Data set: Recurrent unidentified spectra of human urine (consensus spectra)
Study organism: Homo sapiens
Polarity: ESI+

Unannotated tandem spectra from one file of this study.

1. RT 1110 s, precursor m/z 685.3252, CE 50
    345.1513;0.03
    389.1775;0.03
    525.2885;0.05
    569.3141;1.00
    570.3172;0.14
    627.3193;0.44
    628.3232;0.07
    685.3248;0.03

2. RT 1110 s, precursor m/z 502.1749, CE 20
    236.0605;0.19
    254.0711;0.11
    279.0525;0.05
    280.0504;1.00
    291.1227;0.03
    309.1335;0.05
    502.1764;0.05

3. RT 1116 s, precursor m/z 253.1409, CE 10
    61.0396;0.01
    98.9841;0.01
    207.0164;0.01
    210.9504;0.01
    217.1225;0.01
    229.9134;0.02
    229.9443;0.01
    232.0589;0.01
    232.0780;0.01
    235.1334;0.04
    235.1467;0.01
    235.1695;0.01
    238.9495;0.01
    253.1413;1.00

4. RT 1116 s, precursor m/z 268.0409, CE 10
    125.9551;0.04
    136.0617;0.04
    158.9516;0.04
    187.0054;0.04
    226.0186;0.10
    226.8746;0.05
    227.0562;0.04
    227.0725;0.04
    231.2773;0.04
    240.0457;0.89
    244.8856;0.25
    245.0695;0.04
    245.1060;0.08
    268.0406;1.00

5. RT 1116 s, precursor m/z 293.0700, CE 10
    149.0234;0.07
    178.2250;0.04
    197.0807;0.04
    221.0108;0.04
    228.9140;0.04
    239.0217;0.20
    247.0267;0.05
    249.0423;0.48
    267.0531;0.04
    268.0508;0.06
    275.0594;0.77
    275.1275;0.05
    275.2014;0.05
    293.0699;1.00

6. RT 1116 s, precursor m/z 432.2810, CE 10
    133.0858;0.04
    139.9745;0.03
    160.1717;0.03
    212.0381;0.04
    244.0108;0.04
    264.9663;0.04
    274.1105;0.04
    336.8640;0.03
    345.3145;0.04
    415.2537;1.00
    432.2803;0.78

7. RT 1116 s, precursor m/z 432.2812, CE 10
    57.0462;0.05
    133.0859;0.05
    138.0526;0.04
    144.9932;0.05
    177.9232;0.04
    257.0788;0.12
    328.2621;0.04
    345.9053;0.05
    350.3690;0.04
    409.0232;0.05
    410.4062;0.05
    414.1406;0.06
    415.2538;1.00
    432.2802;0.69

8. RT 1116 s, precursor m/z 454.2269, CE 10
    77.9525;0.02
    108.8971;0.02
    146.0602;0.05
    168.9880;0.02
    196.9953;0.02
    278.1777;0.02
    297.1858;0.03
    309.1817;0.03
    315.1961;0.03
    323.8142;0.02
    383.0162;0.02
    413.1130;0.07
    436.2159;0.04
    454.2272;1.00

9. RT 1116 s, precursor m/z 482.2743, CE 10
    112.9795;0.02
    154.1837;0.02
    265.9741;0.02
    324.1840;0.03
    349.9818;0.02
    350.8967;0.03
    359.9614;0.03
    384.7345;0.02
    441.1042;0.02
    453.2798;0.02
    464.9084;0.02
    466.8997;0.03
    474.8442;0.02
    482.2747;1.00

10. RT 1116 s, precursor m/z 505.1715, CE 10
    166.0023;0.02
    175.0574;0.02
    198.0847;0.02
    211.2497;0.02
    244.1443;0.02
    276.3152;0.02
    293.1384;0.07
    294.1419;0.12
    435.4492;0.02
    445.1382;1.00
    446.1410;0.02
    463.1482;0.15
    464.1103;0.17
    505.1714;0.10

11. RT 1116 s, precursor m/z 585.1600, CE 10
    89.0079;0.05
    191.9784;0.06
    233.8134;0.06
    240.0084;0.06
    246.7438;0.06
    338.9969;0.07
    354.8228;0.06
    368.0707;0.14
    404.4388;0.06
    502.9682;0.05
    525.1268;1.00
    544.1005;0.10
    563.8018;0.06
    575.9412;0.06

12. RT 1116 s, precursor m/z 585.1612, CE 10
    75.0486;0.05
    92.0587;0.05
    154.9325;0.05
    264.1472;0.04
    288.1671;0.05
    297.6907;0.05
    302.2548;0.06
    338.3977;0.05
    368.0727;0.13
    515.2896;0.05
    525.1282;1.00
    543.1390;0.07
    544.1030;0.12
    552.8431;0.06

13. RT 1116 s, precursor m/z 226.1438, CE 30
    57.0690;0.21
    79.0535;0.22
    84.9590;1.00
    86.0229;0.39
    102.9696;0.25
    107.0485;0.39
    116.9966;0.13
    117.9792;0.46
    135.0073;0.14
    135.0436;0.95
    142.0859;0.43
    162.0071;0.20
    163.0024;0.17
    226.1442;0.28

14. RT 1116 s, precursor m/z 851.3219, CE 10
    356.8975;0.07
    424.2429;0.07
    445.1380;1.00
    463.1126;0.07
    463.1474;0.29
    476.4641;0.08
    486.1630;0.08
    499.2572;0.33
    510.6847;0.07
    563.0234;0.07
    573.6620;0.07
    611.6625;0.07
    657.2770;0.08
    675.2905;0.57

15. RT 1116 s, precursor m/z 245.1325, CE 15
    117.0849;0.02
    170.0601;0.35
    173.0136;0.10
    176.0016;0.03
    185.0320;0.02
    203.0422;0.04
    222.8996;0.03
    224.0747;0.03
    227.0229;0.04
    227.1220;0.06
    227.1433;0.03
    234.0753;0.02
    240.9103;0.02
    245.1320;1.00

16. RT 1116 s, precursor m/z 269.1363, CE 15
    157.0172;0.03
    175.0275;0.06
    187.0646;0.08
    189.0545;0.06
    189.0797;0.03
    193.0382;0.03
    205.0749;0.13
    225.1161;0.03
    233.1171;0.05
    241.0473;0.08
    243.1272;0.07
    246.8804;0.04
    251.1277;0.08
    269.1364;1.00

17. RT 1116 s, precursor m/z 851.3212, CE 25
    267.0965;0.03
    269.1058;0.12
    287.1167;0.26
    305.1269;0.04
    329.1275;0.04
    357.1210;0.03
    385.1173;0.07
    427.1272;0.25
    445.1380;1.00
    463.1483;0.11
    467.1186;0.03
    481.2473;0.03
    499.2581;0.12
    515.5835;0.03

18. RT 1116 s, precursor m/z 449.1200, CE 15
    61.0399;0.02
    213.0550;1.00
    214.0583;0.03
    272.1646;0.05
    273.1683;0.11
    389.0873;0.64

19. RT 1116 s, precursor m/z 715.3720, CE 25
    103.0378;0.02
    133.0847;0.01
    193.1187;0.03
    369.1516;0.17
    387.1495;0.04
    715.3718;1.00

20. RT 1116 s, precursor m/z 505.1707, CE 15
    198.0843;0.06
    222.8479;0.04
    249.0152;0.04
    293.1382;0.10
    294.1413;0.17
    318.8004;0.04
    329.1036;0.04
    330.2678;0.04
    394.7736;0.04
    427.1264;0.04
    445.1377;1.00
    463.1482;0.19
    464.1104;0.23
    467.1180;0.04

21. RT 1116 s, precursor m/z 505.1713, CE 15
    197.0809;0.03
    239.8391;0.02
    293.1380;0.06
    294.1415;0.10
    431.2039;0.02
    445.1381;1.00
    446.0951;0.03
    463.1476;0.13
    464.1098;0.10
    487.2173;0.03

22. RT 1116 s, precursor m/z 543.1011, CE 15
    367.0686;1.00
    367.1144;0.09
    367.1523;0.03
    385.0833;0.03
    445.1378;0.03
    543.1048;0.02

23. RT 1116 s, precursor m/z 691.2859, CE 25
    118.0605;0.03
    269.1063;0.12
    285.0793;0.04
    287.1169;0.24
    305.1262;0.03
    329.1266;0.05
    367.1058;0.04
    385.1167;0.04
    427.1280;0.14
    443.1003;0.03
    445.1379;1.00
    445.1734;0.04
    463.1481;0.11
    497.2424;0.08

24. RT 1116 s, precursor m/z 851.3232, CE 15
    165.8960;0.04
    253.7599;0.03
    277.0522;0.06
    353.6967;0.04
    429.1745;0.03
    445.1381;1.00
    445.1737;0.05
    463.1479;0.11
    478.6644;0.04
    499.1808;0.08
    499.2583;0.23
    550.4582;0.04
    657.2830;0.05
    675.2890;0.09

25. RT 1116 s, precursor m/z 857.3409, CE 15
    137.0392;0.03
    168.1520;0.03
    178.2284;0.10
    329.2323;0.03
    429.1729;0.14
    431.9972;0.03
    451.1104;0.11
    451.1549;1.00
    505.2286;0.10
    550.3823;0.03
    556.6395;0.03
    571.4221;0.03
    759.5364;0.03
    815.9274;0.03

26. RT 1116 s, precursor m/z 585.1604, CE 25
    116.9499;0.05
    125.1067;0.05
    221.2750;0.05
    349.0961;0.44
    367.0676;0.11
    367.1065;1.00
    368.0717;0.26
    385.1162;0.08
    406.8691;0.04
    514.7437;0.05
    519.2645;0.04
    525.1302;0.10
    556.5527;0.05
    582.7683;0.04

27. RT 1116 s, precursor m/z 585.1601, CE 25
    111.9354;0.02
    120.0996;0.02
    349.0956;0.32
    367.0673;0.07
    367.1062;1.00
    368.0711;0.18
    385.1160;0.14
    386.0774;0.04
    390.1219;0.03
    409.1197;0.04
    496.5342;0.02
    525.1282;0.06
    555.0778;0.02

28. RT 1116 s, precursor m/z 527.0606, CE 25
    204.9645;0.16
    273.9861;0.25
    286.9855;0.41
    304.9959;0.24
    310.0013;0.44
    328.0126;0.53
    328.9960;1.00
    340.9965;0.32
    347.0068;0.16
    356.9913;0.82
    359.0065;0.19
    375.0020;0.17
    445.0071;0.88
    463.0194;0.13

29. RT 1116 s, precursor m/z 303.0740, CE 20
    158.9585;0.12
    170.9953;0.19
    173.0108;0.08
    174.9898;0.10
    185.0110;0.22
    189.0058;0.22
    199.0264;0.17
    203.0209;0.12
    215.0213;0.17
    231.0162;0.16
    257.1286;0.34
    285.0627;0.65
    301.0579;1.00
    303.0704;0.25

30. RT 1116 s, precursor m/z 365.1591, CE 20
    57.0155;0.01
    203.2021;0.01
    232.9292;0.01
    244.1001;0.01
    277.0719;0.01
    279.8007;0.01
    280.0524;0.03
    298.0612;0.02
    319.0823;0.02
    323.0805;0.01
    324.0415;0.01
    347.0983;0.03
    354.3095;0.01
    365.1575;1.00

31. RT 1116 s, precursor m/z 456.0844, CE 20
    169.0283;0.02
    178.2284;0.03
    236.0611;0.22
    252.0553;0.02
    254.0714;0.13
    279.0525;0.03
    280.0508;1.00
    281.0634;0.04
    366.0479;0.02
    415.1390;0.02
    428.5160;0.02

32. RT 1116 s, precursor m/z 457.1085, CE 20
    104.0581;0.02
    253.0817;0.03
    271.0928;0.06
    281.0766;1.00
    281.1739;0.03
    299.0884;0.03
    307.2429;0.02
    347.8434;0.02
    383.0607;0.03
    429.0664;0.03
    457.1089;0.04

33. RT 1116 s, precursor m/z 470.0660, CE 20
    90.0308;0.03
    150.1874;0.03
    293.0317;0.05
    294.0302;1.00
    308.0450;0.05
    311.0417;0.04
    312.0414;0.29
    313.0385;0.03
    336.0413;0.22
    354.0513;0.09
    360.0407;0.04
    361.2502;0.03
    465.1942;0.03
    470.0690;0.03

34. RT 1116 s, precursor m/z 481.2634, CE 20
    56.9234;0.02
    86.0387;0.02
    90.9637;0.02
    103.0446;0.02
    105.8729;0.02
    148.0259;0.02
    192.2259;0.02
    206.9812;0.02
    286.8788;0.02
    288.0624;0.02
    293.9637;0.02
    341.8792;0.02
    356.1353;0.03
    481.2633;1.00

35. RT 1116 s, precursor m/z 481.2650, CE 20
    55.0071;0.03
    140.1137;0.03
    178.2271;0.08
    189.2219;0.04
    292.1186;0.03
    305.1741;0.04
    315.1955;0.03
    328.0059;0.03
    356.1349;0.04
    394.0456;0.03
    398.3777;0.03
    434.8654;0.04
    481.2627;1.00

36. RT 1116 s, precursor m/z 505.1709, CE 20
    166.1985;0.06
    197.0809;0.10
    198.0842;0.11
    240.8642;0.05
    269.1056;0.06
    287.1159;0.14
    293.1380;0.07
    294.1421;0.27
    329.0661;0.10
    329.1010;0.07
    427.1288;0.08
    445.1382;1.00
    463.1478;0.09
    464.1106;0.09

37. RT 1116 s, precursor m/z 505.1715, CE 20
    197.0810;0.08
    198.0842;0.05
    269.1060;0.06
    287.1167;0.15
    293.1384;0.06
    294.1419;0.11
    329.1276;0.03
    385.1170;0.04
    401.0647;0.04
    427.1278;0.10
    445.1384;1.00
    446.0985;0.06
    463.1490;0.16
    464.1105;0.05

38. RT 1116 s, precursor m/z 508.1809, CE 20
    123.0446;0.05
    178.2274;0.06
    193.0863;0.05
    195.9044;0.04
    205.9372;0.04
    291.0315;0.09
    297.1122;0.27
    312.0388;0.04
    315.1228;1.00
    332.0352;0.12
    464.5695;0.04
    467.1207;0.04
    467.9766;0.04
    490.8185;0.04

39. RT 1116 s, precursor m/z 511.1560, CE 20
    178.2244;0.05
    275.0591;0.70
    279.0905;0.15
    293.0318;0.09
    293.0697;0.86
    294.0302;0.42
    297.1008;0.06
    311.0430;0.06
    312.0413;0.15
    335.0925;0.11
    335.1164;1.00
    377.1280;0.08
    493.1386;0.14
    511.1500;0.54

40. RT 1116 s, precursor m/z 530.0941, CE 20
    268.0503;0.03
    293.0322;0.05
    294.0298;1.00
    312.0405;0.27
    313.0129;0.04
    335.0567;0.03
    354.0627;0.16
    354.2056;0.09

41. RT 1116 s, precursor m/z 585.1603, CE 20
    105.9190;0.04
    137.0670;0.06
    196.1515;0.06
    268.2676;0.06
    331.8145;0.06
    349.0964;0.28
    367.0685;0.28
    367.1060;1.00
    368.0721;0.48
    385.1167;0.09
    434.7609;0.06
    525.1260;0.50

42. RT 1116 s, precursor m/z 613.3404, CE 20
    75.0268;0.05
    94.1318;0.06
    233.2810;0.06
    242.1228;0.05
    258.1093;0.06
    258.1357;0.05
    293.0705;0.10
    371.7731;0.05
    389.0167;0.05
    441.7916;0.06
    443.2573;0.06
    451.9525;0.05
    565.0425;0.06
    613.3408;1.00

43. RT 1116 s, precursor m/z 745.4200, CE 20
    58.0642;0.06
    146.1303;0.05
    154.0311;0.05
    178.2274;0.15
    232.1153;0.05
    312.1234;0.05
    355.1302;0.04
    357.0046;0.06
    523.1405;0.06
    554.4491;0.06
    568.0838;0.07
    569.0826;0.28
    675.3069;0.05
    745.4205;1.00

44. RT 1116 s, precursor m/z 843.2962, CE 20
    134.1067;0.03
    212.1040;0.03
    349.9373;0.03
    407.1290;0.03
    445.1381;1.00
    463.1483;0.15
    506.2332;0.03
    535.3018;0.03
    692.8422;0.03
    720.2722;0.03
    782.2945;0.03
    807.2624;0.03

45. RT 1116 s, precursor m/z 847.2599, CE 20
    124.0655;0.05
    158.9984;0.06
    233.1109;0.05
    259.0942;1.00
    277.0922;0.12
    345.0818;0.08
    373.0268;0.06
    417.1036;0.09
    435.1273;0.92
    495.1864;0.99
    555.7278;0.06
    565.2786;0.05
    574.4995;0.05
    721.3898;0.06

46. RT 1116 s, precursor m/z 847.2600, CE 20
    129.1004;0.05
    157.0529;0.05
    259.0942;0.84
    277.0923;0.08
    339.1638;0.05
    345.0820;0.07
    373.0285;0.08
    417.1030;0.08
    435.1270;0.82
    469.3765;0.05
    469.7677;0.05
    495.1866;1.00
    797.5059;0.05
    842.7825;0.05

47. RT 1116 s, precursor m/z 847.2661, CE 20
    133.0296;0.05
    146.9961;0.05
    178.2270;0.14
    194.2122;0.06
    259.0945;1.00
    277.0931;0.15
    325.8850;0.06
    345.0826;0.09
    435.1272;0.86
    495.1874;0.93
    662.6393;0.05
    792.2607;0.05
    797.5953;0.05
    809.9236;0.05

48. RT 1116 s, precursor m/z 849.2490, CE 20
    178.2274;0.04
    267.0967;0.05
    275.0592;0.35
    293.0702;0.49
    333.1004;0.04
    335.0801;0.03
    361.0598;0.06
    377.0915;0.05
    391.0692;0.07
    433.0808;0.05
    437.1107;0.06
    451.0914;0.19
    451.1538;0.04
    497.1847;1.00

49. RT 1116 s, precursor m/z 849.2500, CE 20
    98.9722;0.03
    188.8769;0.03
    275.0591;0.46
    293.0697;0.52
    333.8098;0.03
    361.0594;0.10
    377.0901;0.14
    391.0707;0.08
    417.9758;0.03
    419.1014;0.05
    437.1104;0.15
    438.3493;0.04
    451.0916;0.12
    497.1844;1.00

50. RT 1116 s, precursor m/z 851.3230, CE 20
    178.2263;0.08
    178.9120;0.04
    242.7713;0.03
    275.0573;0.04
    277.0525;0.17
    293.0701;0.03
    406.2811;0.04
    427.1274;0.12
    445.1381;1.00
    451.1091;0.03
    463.1481;0.16
    499.2570;0.17
    699.0166;0.03
    815.2250;0.03

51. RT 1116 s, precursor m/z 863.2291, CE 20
    79.9077;0.04
    128.8833;0.04
    178.2294;0.05
    275.0595;0.24
    285.3071;0.04
    293.0708;0.25
    294.3556;0.03
    347.0891;0.03
    361.0613;0.05
    391.0738;0.04
    451.0931;0.06
    511.1652;1.00
    511.2091;0.06
    674.2055;0.04

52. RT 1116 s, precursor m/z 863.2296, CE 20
    183.1924;0.02
    275.0591;0.26
    293.0698;0.24
    317.0696;0.04
    361.0601;0.03
    391.0702;0.05
    433.0818;0.03
    451.0903;0.10
    471.0017;0.02
    511.1641;1.00
    511.2083;0.04
    679.7548;0.02
    732.3540;0.02
    832.0123;0.02

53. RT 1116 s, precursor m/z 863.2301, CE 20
    120.8901;0.03
    272.1041;0.04
    275.0596;0.27
    293.0706;0.34
    361.0609;0.06
    363.3025;0.03
    451.0931;0.09
    485.4100;0.03
    504.0746;0.03
    511.1651;1.00
    511.9907;0.03
    542.2484;0.04
    667.8706;0.03
    759.0780;0.03

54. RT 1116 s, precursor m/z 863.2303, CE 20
    75.9155;0.03
    107.8931;0.02
    115.1187;0.02
    275.0593;0.26
    293.0700;0.30
    361.0597;0.06
    391.0708;0.03
    393.2986;0.02
    451.0921;0.11
    511.1648;1.00
    537.4258;0.02
    537.4715;0.02
    642.0584;0.03
    677.1585;0.03

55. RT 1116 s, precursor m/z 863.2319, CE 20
    273.3268;0.03
    275.0596;0.25
    293.0701;0.27
    333.7681;0.02
    361.0594;0.04
    364.2208;0.02
    450.0694;0.02
    451.0917;0.10
    511.1646;1.00
    626.9075;0.02
    661.8998;0.02
    711.1985;0.02
    741.6622;0.02
    853.7834;0.02

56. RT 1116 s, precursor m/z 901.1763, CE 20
    259.0941;0.49
    313.0138;0.42
    331.0237;0.06
    373.0267;0.06
    387.0144;0.11
    430.0567;0.07
    431.0565;0.24
    435.1265;0.17
    489.0446;0.07
    518.5748;0.05
    519.5716;0.05
    549.1125;1.00
    567.1227;0.16
    590.1353;0.04

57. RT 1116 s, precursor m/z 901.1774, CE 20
    259.0942;0.42
    313.0136;0.34
    331.0239;0.06
    373.0273;0.06
    387.0136;0.11
    430.0569;0.04
    431.0569;0.08
    435.1265;0.10
    471.0361;0.05
    489.0452;0.09
    549.1132;1.00
    567.1222;0.16
    682.8131;0.03
    891.5264;0.03

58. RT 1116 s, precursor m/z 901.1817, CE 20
    178.2257;0.09
    259.0941;0.28
    313.0134;0.28
    376.9030;0.05
    402.8999;0.05
    430.1401;0.05
    431.0581;0.07
    435.1270;0.09
    489.0435;0.07
    547.5030;0.05
    549.1121;1.00
    567.1224;0.14
    606.5055;0.05
    701.6952;0.05

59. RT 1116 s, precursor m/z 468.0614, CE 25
    98.9758;0.15
    126.9706;0.22
    144.9812;0.28
    162.9916;0.15
    287.0238;0.30
    311.0233;0.28
    329.0341;0.41
    339.0185;0.75
    341.0342;0.21
    357.0289;1.00
    385.0242;0.47
    427.0346;0.15
    445.0450;0.96
    463.0559;0.65

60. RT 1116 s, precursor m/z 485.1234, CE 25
    281.0847;0.02
    309.0907;1.00
    485.1225;0.04
